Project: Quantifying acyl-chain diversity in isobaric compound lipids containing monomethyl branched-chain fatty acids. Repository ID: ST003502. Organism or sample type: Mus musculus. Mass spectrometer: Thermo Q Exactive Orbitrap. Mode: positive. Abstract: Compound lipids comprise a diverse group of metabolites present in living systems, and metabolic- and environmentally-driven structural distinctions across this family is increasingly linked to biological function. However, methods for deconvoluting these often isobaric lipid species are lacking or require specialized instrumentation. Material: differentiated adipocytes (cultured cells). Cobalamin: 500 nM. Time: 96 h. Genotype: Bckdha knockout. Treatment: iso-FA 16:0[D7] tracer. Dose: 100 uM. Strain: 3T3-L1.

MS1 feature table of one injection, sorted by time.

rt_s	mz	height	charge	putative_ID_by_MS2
465	637.3044	4.8e6	1
528	360.3099	2.1e7	1
528	337.2341	7.2e6	1
528	259.1898	7.0e6	1
528	315.2524	3.5e7	1	Dibutyl sebacate, C18H34O4 [M+H]+
555	358.3673	8.6e6	1	C22H48NO2+
840	732.5525	4.9e6	1
840	760.5836	3.6e6	1	PC 34:1, C42H82NO8P [M+H]+
862	822.7522	4.7e6	1	TG 48:1, C51H96O6 [M+NH4]+
862	820.7372	4.6e6	1
862	848.7680	3.9e6	1
866	822.7521	3.8e6	1
866	820.7370	3.4e6	1
873	803.5420	4.7e6	1
894	371.3148	3.7e6	-	Di(2-ethylhexyl) adipate, C22H42O4 [M+H]+
930	436.3413	3.1e7	1
930	413.2655	2.4e7	1
930	392.2864	1.6e7	1
930	279.1586	7.7e6	1
930	803.5421	6.4e6	-
930	478.3884	4.7e6	1	C29H52NO4+
930	822.7523	4.2e6	1
930	450.3569	3.9e6	-	C27H48NO4+
930	820.7370	3.5e6	1
930	848.7682	3.5e6	1	TG 50:2, C53H98O6 [M+NH4]+
932	429.2395	3.6e6	-
950	822.7526	4.3e6	1
950	848.7684	4.0e6	1	TG 50:2, C53H98O6 [M+NH4]+
950	820.7374	3.9e6	1
962	822.7529	4.8e6	1
962	848.7687	3.8e6	1
962	820.7378	3.8e6	1
1001	464.3727	4.7e6	1	C28H50NO4+
1035	822.7530	5.8e6	1
1035	848.7689	5.4e6	1
1035	850.7837	4.9e6	1
1035	820.7380	4.4e6	1
1057	778.5375	3.8e6	1	PC 36:6, C44H76NO8P [M+H]+
1067	822.7530	1.2e7	1
1067	848.7688	9.6e6	1
1067	820.7380	8.7e6	1
1067	850.7834	8.6e6	1
1067	824.7676	5.6e6	1
1067	447.3462	4.9e6	1
1067	876.7995	4.3e6	1
1067	846.7538	4.2e6	1
1067	492.4040	4.0e6	-	C30H54NO4+
1069	427.3778	3.7e6	1	C26H51O4+
1089	704.5218	7.8e6	1	C38H75NO8P+
1092	723.5406	4.5e6	1	C39H77N2NaO6P+
1093	701.5585	1.6e7	1	SM 34:2;O2, C39H77N2O6P [M+H]+
1094	737.5804	5.9e6	1
1096	730.5374	1.2e8	1	C40H77NO8P+
1096	752.5187	1.6e7	1	C40H76NNaO8P+
1099	780.5527	1.8e7	1	C44H78NO8P [M+H]+
1105	787.5969	5.3e6	1
1110	756.5532	1.1e7	1	PC 34:3, C42H78NO8P [M+H]+
1113	688.4906	1.2e7	1
1116	738.5061	9.3e6	1	C41H73NO8P+
1116	689.5581	6.0e6	1
1118	780.5530	3.4e7	1	C44H78NO8P [M+H]+
1118	802.5348	5.5e6	1	C44H78NO8P [M+Na]+
1120	806.5685	8.5e6	1	PC 38:6, C46H80NO8P [M+H]+
1121	718.5375	4.4e6	1
1121	1194.8176	3.5e6	1
1124	719.5692	3.8e6	1	C39H79N2O7P [M+H]+
1126	744.5531	3.6e6	1	C41H79NO8P+
1128	813.6126	3.7e6	1
1133	738.5064	4.2e6	1	C41H73NO8P+
1134	713.5815	1.8e7	1
1135	710.6182	7.3e6	1
1139	761.5781	1.6e7	1
1139	746.6399	8.6e6	1
1139	739.5969	1.8e8	1
1139	806.5680	2.7e7	1	PC 38:6, C46H80NO8P [M+H]+
1139	738.5911	4.2e6	-
1141	756.5522	1.5e7	1	PC 34:3, C42H78NO8P [M+H]+
1142	832.5836	7.3e6	1	PC 40:7, C48H82NO8P [M+H]+
1143	789.6118	3.7e7	1
1143	771.5653	4.3e6	1
1143	811.5935	3.5e6	1
1145	815.6275	3.8e6	1
1146	706.5366	3.3e7	1	PC 30:0, C38H76NO8P [M+H]+
1146	764.5570	1.2e7	1	PC O-36:6, C44H78NO7P [M+H]+
1146	725.5556	1.4e7	1
1148	703.5738	2.3e8	1
1149	1435.1195	6.7e6	1
1151	754.5341	1.0e7	1
1151	729.5555	6.2e6	1
1152	732.5527	7.2e8	1
1152	1464.0980	2.0e7	1
1152	758.5678	2.7e8	1	C42H81NO8P+
1152	765.6112	2.1e7	1
1152	1490.1142	1.4e7	1
1152	1514.1135	7.6e6	1
1154	782.5677	1.6e8	1
1154	1540.1297	4.7e6	1
1155	764.5207	1.1e7	1	C43H75NO8P+
1156	808.5835	5.7e7	1
1156	697.5495	3.8e6	1
1157	804.5500	3.5e6	1
1158	790.5366	5.1e6	1	C45H77NO8P+
1159	729.5897	1.0e7	1	SM 36:2;O2, C41H81N2O6P [M+H]+
1159	747.5656	5.1e6	1
1159	834.5992	4.0e6	1	PC 40:6, C48H84NO8P [M+H]+
1161	727.5970	6.9e6	1
1163	722.5112	1.8e7	1	C41H73NO7P+
1164	780.5501	6.0e6	1	C42H80NO8P [M+Na]+
1165	748.5266	1.1e7	1	C43H75NO7P+
1165	784.5836	3.0e7	1
1165	700.5712	9.8e6	1	HexCer 34:1;O2, C40H77NO8 [M+H]+
1165	790.5728	8.2e6	1	PC O-38:7, C46H80NO7P [M+H]+
1165	722.5526	6.9e6	1
1165	682.5605	6.4e6	1
1165	791.6272	5.0e6	1
1167	690.5058	1.8e7	1
1167	770.5679	4.4e6	1	C43H81NO8P+
1169	716.5215	2.1e7	1	C39H75NO8P+
1169	773.6170	8.0e6	1
1170	740.5219	2.3e7	1	C41H75NO8P+
1171	705.5895	2.7e7	1	SM 34:0;O2, C39H81N2O6P [M+H]+
1171	766.5371	1.9e7	1	C43H77NO8P+
1171	796.5833	4.0e6	1
1172	436.3413	1.1e7	1
1172	755.5703	8.2e6	1
1172	478.3882	4.4e6	-
1172	413.2654	4.5e6	1
1173	720.5528	8.2e6	1	PC 31:0, C39H78NO8P [M+H]+
1175	753.6118	6.5e6	1
1176	808.5837	3.4e7	1
1176	627.5336	4.2e6	1	C41H71O4+
1177	748.6561	1.4e8	1
1177	770.6375	7.3e6	1
1177	577.5181	3.7e6	1	C37H69O4+
1178	746.5689	2.5e7	1
1178	747.6498	6.6e6	-
1178	509.5033	4.3e6	1	C32H65N2O2+
1178	775.6320	3.5e6	1
1179	716.5577	2.2e7	1	PC O-32:2, C40H78NO7P [M+H]+
1179	772.5837	7.6e6	1	C43H83NO8P+
1180	766.5732	5.1e7	1	PC O-36:5, C44H80NO7P [M+H]+
1181	513.5363	6.0e6	1
1182	791.6278	9.5e6	1
1183	748.5267	2.0e7	1
1183	792.5890	1.9e7	1	PC O-38:6, C46H82NO7P [M+H]+
1186	774.5419	9.4e6	1	C45H77NO7P+
1187	731.5712	4.0e7	1
1187	681.5547	4.9e6	1
1187	698.5109	3.9e6	1	C39H73NO7P+
1188	757.5858	1.2e7	1
1188	1482.2183	8.1e6	1
1189	741.6127	5.1e8	1
1189	718.5734	1.3e7	1	PC O-32:1, C40H80NO7P [M+H]+
1189	744.5879	6.2e6	1
1190	763.5942	2.3e7	1
1190	794.6041	2.2e7	1	PC O-38:5, C46H84NO7P [M+H]+
1190	768.5903	1.7e7	1
1190	740.6069	1.3e7	-
1190	1508.2338	4.0e6	1
1190	767.6274	2.3e8	1
1190	766.5373	2.5e7	1
1190	742.5788	7.6e6	1
1190	766.6206	5.4e6	-
1191	789.6094	1.3e7	1
1192	663.4528	2.2e8	1
1192	784.5835	1.1e8	1
1192	680.4790	1.3e7	1
1192	806.5651	6.4e6	1
1192	1342.9261	4.1e6	1
1192	327.0774	3.9e6	1
1193	764.5728	1.5e8	1
1193	750.5545	1.3e8	1
1193	810.5993	3.8e7	1	PC 38:4, C46H84NO8P [M+H]+
1193	708.5109	2.7e7	1
1193	736.5424	2.5e7	1
1193	722.5271	7.4e6	1
1193	738.6490	4.0e6	1
1193	778.5895	3.7e6	1
1193	685.4349	3.5e6	1
1194	834.5995	3.4e7	1	PC 40:6, C48H84NO8P [M+H]+
1196	724.5270	9.6e7	1	C41H75NO7P+
1196	674.5108	1.4e7	1
1196	817.6434	9.0e6	1
1197	700.5266	6.1e6	1	C39H75NO7P+
1199	734.5685	2.1e8	1
1199	776.5572	3.9e6	1	C45H79NO7P+
1199	756.5506	3.5e6	1
1200	1494.1457	6.6e6	1
1203	786.5992	1.2e8	1	C44H85NO8P+
1203	582.5083	8.2e6	1	DG 32:2, C35H64O5 [M+NH4]+
1203	1546.1771	5.4e6	1
1203	311.2572	4.0e6	1	C19H35O3+
1204	760.5841	4.9e8	1	PC 34:1, C42H82NO8P [M+H]+
1204	731.6053	3.5e7	1	SM 36:1;O2, C41H83N2O6P [M+H]+
1204	1520.1616	1.1e7	1
1204	755.6291	3.5e6	1
1205	782.5657	1.2e7	1	C42H82NNaO8P+
1207	810.5995	1.2e8	1	PC 38:4, C46H84NO8P [M+H]+
1207	1570.1774	4.5e6	1
1207	742.5375	4.0e6	1	C41H77NO8P+
